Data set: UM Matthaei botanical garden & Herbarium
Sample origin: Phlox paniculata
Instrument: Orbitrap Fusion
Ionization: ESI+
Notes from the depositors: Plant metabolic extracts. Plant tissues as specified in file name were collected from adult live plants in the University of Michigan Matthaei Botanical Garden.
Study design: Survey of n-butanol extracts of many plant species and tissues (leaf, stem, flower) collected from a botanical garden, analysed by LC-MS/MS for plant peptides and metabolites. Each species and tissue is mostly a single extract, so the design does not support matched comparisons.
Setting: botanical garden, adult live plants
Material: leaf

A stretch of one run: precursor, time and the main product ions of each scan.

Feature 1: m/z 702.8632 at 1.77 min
dominant | 226.9516
intermediate | 158.9642,362.9268
minor | 90.9773,242.9252,294.9386,430.9155

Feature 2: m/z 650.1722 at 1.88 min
dominant | 259.9979,278.0086,352.0452
intermediate | 169.9660,187.9766,215.9716,247.9982,290.0091
minor | 251.9927,412.0665

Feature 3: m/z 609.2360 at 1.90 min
dominant | 609.2357
intermediate | 303.1245
minor | 206.1516,214.9438,334.6830,455.0578,473.1620,569.8483

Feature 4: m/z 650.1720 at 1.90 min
dominant | 259.9972,278.0084,352.0457
intermediate | 187.9774,215.9726,290.0088
minor | 169.9658,233.9825,247.9994,558.3362

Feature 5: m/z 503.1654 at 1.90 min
dominant | 311.1016,349.0807,367.0916
intermediate | 385.1021
minor | 193.0381,249.0647,263.0445,289.0602,305.0560,503.1645

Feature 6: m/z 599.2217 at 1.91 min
dominant | 319.0865,345.0847,463.1470
intermediate | 337.0980,363.0934,445.1367
minor | 82.9338,223.2220,329.6968,415.1263

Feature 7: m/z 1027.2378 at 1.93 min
dominant | 619.0875,655.1088,661.0974,679.1083,685.0974,703.1080,721.1182,745.1197,757.1376,769.1184

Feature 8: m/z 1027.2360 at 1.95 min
dominant | 619.0862,655.1100,661.0959,679.1099,685.0942,703.1080,721.1199,745.1149,757.1368,787.1263

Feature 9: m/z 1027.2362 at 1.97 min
dominant | 619.0880,655.1080,661.0957,679.1036,685.1003,703.1080,721.1176,757.1360
intermediate | 745.1201,787.1362

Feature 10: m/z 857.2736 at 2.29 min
dominant | 448.1132
intermediate | 360.0959,378.1071,386.1133
minor | 240.0542,258.0650,397.8586,404.1247,422.7961,733.2672

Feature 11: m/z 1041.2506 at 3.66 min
dominant | 619.0872,655.1108,661.0975,679.1085,703.1076,721.1194,727.1107,745.1189,757.1385,787.1274

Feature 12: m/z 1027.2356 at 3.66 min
dominant | 619.0879,655.1088,661.0974,679.1078,685.0942,703.1095,721.1177,745.1172,757.1348
intermediate | 727.1091
